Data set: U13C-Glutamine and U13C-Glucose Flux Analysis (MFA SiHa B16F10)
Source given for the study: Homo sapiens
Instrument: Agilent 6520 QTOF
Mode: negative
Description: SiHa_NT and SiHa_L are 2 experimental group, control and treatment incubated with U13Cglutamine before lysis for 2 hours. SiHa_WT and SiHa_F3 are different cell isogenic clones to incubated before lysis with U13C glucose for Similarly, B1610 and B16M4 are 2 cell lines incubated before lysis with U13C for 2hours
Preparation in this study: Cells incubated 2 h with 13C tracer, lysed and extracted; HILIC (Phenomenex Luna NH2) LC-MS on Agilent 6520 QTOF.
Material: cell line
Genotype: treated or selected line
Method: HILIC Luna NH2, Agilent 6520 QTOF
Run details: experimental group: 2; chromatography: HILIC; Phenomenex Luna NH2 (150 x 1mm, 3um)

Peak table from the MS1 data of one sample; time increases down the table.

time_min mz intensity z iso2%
3.19 267.147 1.7e3 - -
3.19 527.294 1.2e3 - -
3.19 841.529 1.2e3 - -
3.21 367.027 2.7e3 - -
3.21 795.519 2.5e3 1 -
3.21 660.842 1.8e3 - -
3.21 836.544 1.5e3 1 56
3.21 750.556 1.3e3 1 30
3.21 171.138 1.1e3 - -
3.21 227.031 9.3e2 - -
3.23 826.545 2.2e3 1 57
3.23 746.547 1.7e3 - -
3.23 279.162 1.4e3 - -
3.23 225.073 1.0e3 - -
3.24 404.145 1.5e3 - -
3.24 502.291 1.2e3 - -
3.24 503.291 1.0e3 1 -
3.26 524.278 2.3e3 - -
3.26 368.116 1.4e3 - -
3.26 154.061 1.2e3 - -
3.26 348.134 1.1e3 - -
3.26 120.986 9.7e2 - -
3.26 173.958 9.6e2 - -
3.28 452.277 1.6e3 - -
3.28 775.566 1.5e3 - -
3.28 366.107 1.3e3 - -
3.28 286.102 1.3e3 - -
3.28 602.455 1.2e3 - -
3.28 152.929 9.3e2 - -
3.29 183.012 1.5e3 - -
3.29 468.311 1.0e3 - -
3.29 361.009 9.7e2 - -
3.29 439.290 9.6e2 - -
3.31 481.307 3.0e3 1 -
3.31 399.114 1.4e3 - -
3.31 182.075 1.0e3 - -
3.31 849.552 9.8e2 - -
3.31 567.208 9.7e2 - -
3.33 217.037 2.0e3 - -
3.33 498.262 1.3e3 - -
3.33 573.216 1.2e3 - -
3.34 369.120 2.9e3 - -
3.34 220.051 2.7e3 - -
3.34 371.141 1.7e3 - -
3.34 766.561 1.5e3 - -
3.34 779.569 1.4e3 - -
3.34 286.997 1.4e3 - -
3.34 734.534 1.2e3 - -
3.34 366.112 1.2e3 - -
3.34 245.087 1.0e3 - -
3.34 173.956 9.8e2 - -
3.36 288.052 2.2e3 - -
3.36 237.112 1.1e3 - -
3.36 407.152 1.1e3 - -
3.38 559.209 3.2e3 - -
3.38 404.140 1.4e3 - -
3.38 315.120 1.2e3 - -
3.38 299.150 1.0e3 - -
3.39 156.077 1.2e3 - -
3.39 227.029 1.1e3 - -
3.39 366.028 1.0e3 - -
3.41 283.030 2.9e3 - -
3.41 797.534 2.3e3 1 -
3.43 371.149 2.2e3 - -
3.43 345.128 1.9e3 - -
3.43 520.369 1.0e3 - -
3.44 558.211 1.3e3 - -
3.44 275.105 1.1e3 - -
3.46 733.533 1.1e3 - -
3.48 771.523 2.9e3 - -
3.48 638.450 1.6e3 1 -
3.48 120.987 1.4e3 - -
3.48 413.119 9.5e2 - -
3.49 738.531 1.8e3 - -
3.49 152.001 1.8e3 - -
3.49 652.464 1.4e3 - -
3.49 166.055 1.4e3 - -
3.49 350.145 1.2e3 - -
3.49 419.152 1.1e3 - -
3.49 654.454 9.6e2 - -
3.49 674.513 9.4e2 - -
3.51 799.542 1.9e3 1 58
3.51 281.113 1.7e3 - -
3.51 701.549 1.3e3 - -
3.51 279.129 1.2e3 - -
3.51 866.521 1.1e3 - -
3.51 313.162 9.4e2 - -
3.51 700.513 9.3e2 - -
3.53 772.523 2.6e3 - -
3.53 675.490 9.8e2 - -
3.53 173.957 9.6e2 - -
3.54 651.459 2.1e3 - -
3.54 642.485 1.8e3 1 -
3.54 696.479 1.2e3 1 65
3.54 121.030 1.1e3 - -
3.54 530.324 1.0e3 - -
3.56 693.475 2.8e3 1 -
3.56 298.071 1.6e3 - -
3.56 769.556 1.5e3 - -
3.56 286.999 1.1e3 - -
3.56 803.559 1.0e3 - -
3.56 698.486 9.3e2 - -
3.58 617.473 3.0e3 1 -
3.58 726.515 2.4e3 - -
3.58 507.303 2.4e3 1 -
3.58 699.488 9.5e2 - -
3.59 767.581 2.3e3 - -
3.59 738.524 2.0e3 - -
3.59 703.496 1.8e3 - -
3.59 678.479 1.7e3 - -
3.59 298.075 1.6e3 - -
3.59 789.548 1.5e3 - -
3.59 208.071 1.4e3 - -
3.59 333.273 1.0e3 - -
3.61 321.219 1.9e3 - -
3.61 358.241 1.3e3 - -
3.61 285.044 1.3e3 - -
3.61 643.480 9.4e2 - -
3.63 739.528 2.5e3 - -
3.63 791.550 2.3e3 - -
3.63 766.569 1.8e3 - -
3.63 151.060 1.6e3 - -
3.63 222.051 1.3e3 - -
3.63 718.484 1.2e3 - -
3.63 793.542 1.1e3 - -
3.64 733.511 2.6e3 - -
3.64 61.989 1.8e3 - -
3.64 131.041 1.7e3 - -
3.64 245.092 1.3e3 - -
3.64 689.544 1.1e3 - -
3.64 156.077 1.1e3 - -
3.64 704.503 9.8e2 - -
3.66 514.315 2.6e3 - -
3.66 515.328 2.5e3 1 -
3.66 152.002 1.7e3 - -
3.66 272.101 1.2e3 - -
3.66 475.138 1.2e3 - -
3.66 337.307 1.1e3 - -
3.66 735.518 1.1e3 - -
3.68 788.545 2.3e3 - -
3.68 113.024 1.9e3 - -
3.68 729.518 1.6e3 - -
3.68 792.556 1.3e3 - -
3.69 489.314 3.3e3 1 -
3.69 309.279 2.9e3 1 -
3.69 286.104 1.3e3 - -
3.69 186.088 1.1e3 - -
3.69 242.076 1.0e3 - -
3.69 170.079 9.7e2 - -
3.71 311.291 2.2e3 - -
3.71 146.027 2.0e3 - -
3.71 680.491 1.8e3 - -
3.71 734.514 1.5e3 - -
3.71 707.492 1.4e3 - -
3.71 295.265 1.4e3 - -
3.71 463.322 1.1e3 - -
3.73 728.519 2.4e3 - -
3.73 230.995 1.7e3 - -
3.73 339.323 1.1e3 - -
3.73 491.325 1.1e3 - -
3.73 790.543 1.1e3 - -
3.73 794.560 9.6e2 - -
3.74 281.139 3.0e3 - -
3.74 502.294 1.8e3 - -
3.74 307.261 1.5e3 - -
3.74 694.485 1.3e3 - -
3.74 840.563 1.2e3 - -
3.74 275.103 1.0e3 - -
3.76 468.332 2.4e3 - -
3.76 371.152 2.3e3 - -
3.76 691.492 2.2e3 - -
3.76 365.340 1.1e3 - -
3.76 356.177 1.1e3 - -
3.76 289.281 1.1e3 - -
3.76 490.315 9.5e2 - -
3.76 332.263 9.4e2 - -
3.78 271.228 2.4e3 - -
3.78 287.273 1.2e3 - -
3.79 495.347 2.2e3 - -
3.79 288.055 1.8e3 - -
3.79 465.312 1.6e3 - -
3.79 731.522 1.5e3 - -
3.79 377.234 1.3e3 - -
3.79 258.241 1.0e3 - -
3.81 730.528 1.5e3 - -
3.81 377.229 1.4e3 - -
3.81 275.200 1.1e3 - -
3.83 727.518 2.9e3 - -
3.83 740.537 2.0e3 1 48
3.83 487.299 2.0e3 - -
3.83 380.254 1.6e3 - -
3.83 270.250 1.4e3 - -
3.83 260.249 1.0e3 - -
3.83 457.309 9.5e2 - -
3.84 311.160 3.0e3 - -
3.84 739.519 1.8e3 - -
3.86 839.564 2.0e3 - -
3.86 729.527 1.9e3 - -
3.86 731.529 1.8e3 - -
3.86 277.215 1.5e3 - -
3.86 817.564 1.4e3 - -
3.86 265.265 1.2e3 - -
3.88 261.252 3.2e3 - -
3.88 259.245 3.0e3 - -
3.88 214.095 2.7e3 - -
3.88 728.526 2.2e3 - -
3.88 435.294 1.2e3 - -
3.88 463.317 1.0e3 - -
3.89 199.079 1.6e3 - -
3.89 343.162 1.4e3 - -
3.89 814.555 1.4e3 - -
3.89 909.629 1.4e3 - -
3.89 440.316 1.1e3 - -
3.89 299.256 1.0e3 - -
3.89 692.494 9.5e2 - -
3.91 251.201 1.8e3 - -
3.91 465.160 1.7e3 - -
3.91 744.509 1.4e3 - -
3.91 693.496 1.3e3 - -
3.91 486.284 1.3e3 - -
3.91 435.287 1.2e3 - -
3.91 320.141 1.1e3 - -
3.93 227.099 3.3e3 - -
3.93 841.565 2.7e3 1 -
3.93 217.036 1.5e3 - -
3.93 439.299 1.5e3 - -
3.93 483.320 1.4e3 - -
3.93 694.490 1.3e3 1 -
3.93 226.017 1.3e3 - -
3.93 441.160 1.1e3 - -
3.93 239.128 1.1e3 - -
3.93 769.566 9.8e2 - -
3.94 263.259 1.9e3 - -
3.94 170.080 1.2e3 - -
3.96 311.155 3.0e3 - -
3.96 737.510 2.2e3 - -
3.96 475.133 1.5e3 - -
3.96 704.575 1.2e3 - -
3.96 222.049 1.2e3 - -
3.96 275.107 1.1e3 - -
3.98 741.542 9.6e2 - -
3.99 482.174 1.9e3 - -
3.99 853.571 1.1e3 - -
3.99 143.034 1.0e3 - -
3.99 148.049 9.3e2 - -
4.01 249.184 1.8e3 - -
4.01 208.070 1.4e3 - -
4.01 407.154 1.4e3 - -
4.01 283.033 1.3e3 - -
4.01 314.164 1.3e3 - -
4.01 284.168 1.1e3 - -
4.01 770.527 9.6e2 - -
4.03 299.138 2.8e3 - -
4.03 732.526 1.6e3 - -
4.03 735.536 1.4e3 - -
4.03 499.375 1.1e3 - -
4.03 245.094 1.1e3 - -
4.03 567.234 1.1e3 - -
4.03 150.932 1.0e3 - -
4.03 481.310 9.4e2 - -
4.03 710.531 9.3e2 - -
4.04 767.554 1.8e3 - -
4.04 818.624 1.5e3 - -
4.04 558.212 1.2e3 - -
4.04 242.218 1.2e3 - -
4.04 222.052 1.2e3 - -
4.04 291.077 9.4e2 - -
4.06 120.040 1.8e3 - -
4.06 367.356 1.4e3 - -
4.06 746.522 1.3e3 - -
4.06 447.133 1.2e3 - -
4.06 392.289 1.0e3 - -
4.06 558.277 9.8e2 - -
4.08 288.053 2.4e3 - -
4.08 376.145 2.2e3 - -
4.08 356.173 1.9e3 - -
4.08 734.533 1.6e3 - -
4.09 555.273 2.6e3 1 -
4.09 509.289 2.0e3 - -
4.09 512.298 1.2e3 - -
4.09 239.124 9.3e2 - -
4.11 304.051 2.1e3 - -
4.11 404.140 1.4e3 - -
4.11 114.030 9.8e2 - -
4.13 882.525 2.7e3 - -
4.13 733.532 2.3e3 - -
4.13 225.186 2.0e3 - -
4.13 117.037 1.9e3 - -
4.13 277.137 1.8e3 - -
4.13 735.527 1.3e3 - -
4.13 270.150 1.2e3 - -
4.13 441.164 9.4e2 - -
4.14 282.253 1.5e3 - -
4.14 732.510 1.4e3 - -
4.14 908.538 1.1e3 - -
4.14 802.560 1.1e3 - -
4.14 388.816 9.7e2 - -
4.16 822.564 1.2e3 - -
4.16 329.260 1.0e3 - -
4.18 761.552 3.2e3 - -
4.18 91.032 1.8e3 - -
4.18 868.559 1.6e3 - -
4.18 286.108 1.2e3 - -
4.18 226.074 1.1e3 - -
4.18 573.217 1.1e3 - -
4.18 856.525 1.0e3 - -
4.18 845.558 9.7e2 - -
4.18 768.551 9.5e2 - -
4.19 166.061 1.4e3 - -
4.19 855.524 1.2e3 - -
4.19 153.030 1.1e3 - -
4.21 298.147 2.0e3 - -
4.21 455.295 1.9e3 - -
4.21 186.084 1.6e3 - -
4.21 217.042 1.2e3 - -
4.21 60.045 1.0e3 - -
4.21 229.141 9.8e2 - -
4.21 444.234 9.4e2 - -
4.23 213.185 2.8e3 - -
4.23 136.015 2.4e3 - -
4.23 277.143 2.2e3 - -
4.23 907.533 1.4e3 - -
4.23 122.044 1.2e3 - -
4.23 258.154 9.8e2 - -
4.24 867.560 2.6e3 - -
4.24 897.570 1.8e3 - -
4.24 808.505 1.3e3 - -
4.26 151.041 3.0e3 - -
4.26 896.584 1.8e3 - -
4.26 898.585 1.5e3 - -
4.26 874.560 1.4e3 1 -
4.26 808.512 1.3e3 - -
4.26 188.988 1.0e3 - -
4.26 404.141 9.7e2 - -
4.28 299.257 2.5e3 - -
4.28 327.232 1.4e3 - -
4.29 482.293 1.4e3 - -
4.29 848.568 1.1e3 - -
4.31 110.045 3.1e3 - -
4.31 895.582 2.8e3 - -
4.31 245.134 1.0e3 - -
4.33 301.211 2.5e3 - -
4.33 807.505 2.3e3 - -
4.33 810.514 1.9e3 - -
4.34 303.227 2.5e3 - -
4.34 430.220 2.1e3 - -
4.34 90.020 2.0e3 - -
4.34 270.152 1.4e3 - -
4.34 258.151 1.2e3 - -
4.34 282.250 1.2e3 - -
4.34 334.140 9.5e2 - -
4.36 290.044 1.6e3 - -
4.36 629.436 1.1e3 - -
4.38 489.370 1.2e3 - -
4.38 900.580 9.6e2 - -
4.39 679.549 1.1e3 - -
4.39 656.547 1.0e3 - -
4.43 177.042 1.0e3 - -
4.44 783.574 1.3e3 1 -
4.44 918.585 1.1e3 - -
4.44 653.532 1.1e3 - -
4.44 299.195 1.0e3 - -
4.44 217.037 9.9e2 - -
4.46 781.568 3.0e3 - -
4.46 389.308 2.1e3 - -
4.46 444.405 1.2e3 1 -
4.46 311.217 1.1e3 - -
4.46 329.144 9.8e2 - -
4.46 121.029 9.7e2 - -
4.48 484.235 2.4e3 - -
4.48 894.581 2.2e3 - -
4.48 270.148 1.4e3 - -
4.48 821.528 1.3e3 - -
4.48 441.143 1.0e3 - -
4.49 367.066 2.4e3 - -
4.51 367.062 2.6e3 - -
4.51 522.237 1.1e3 - -
4.51 270.210 9.9e2 - -
4.53 899.576 1.1e3 - -
4.53 229.086 1.0e3 - -
4.53 701.587 1.0e3 - -
4.54 893.579 3.2e3 - -
4.54 213.085 3.1e3 - -
4.54 290.040 2.0e3 - -
4.54 359.122 1.6e3 - -
4.54 241.204 1.0e3 - -
4.54 824.551 9.9e2 - -
4.54 354.852 9.5e2 - -
4.56 357.150 1.9e3 1 -
4.56 146.081 1.2e3 - -
4.56 352.856 1.1e3 - -
4.56 153.030 9.6e2 - -
4.58 466.175 2.0e3 - -
4.58 873.556 1.9e3 - -
4.59 782.571 1.8e3 - -
4.59 295.134 1.4e3 - -
4.59 217.032 1.1e3 - -
4.61 390.812 1.2e3 - -
4.61 917.593 9.3e2 - -
4.63 200.081 2.3e3 - -
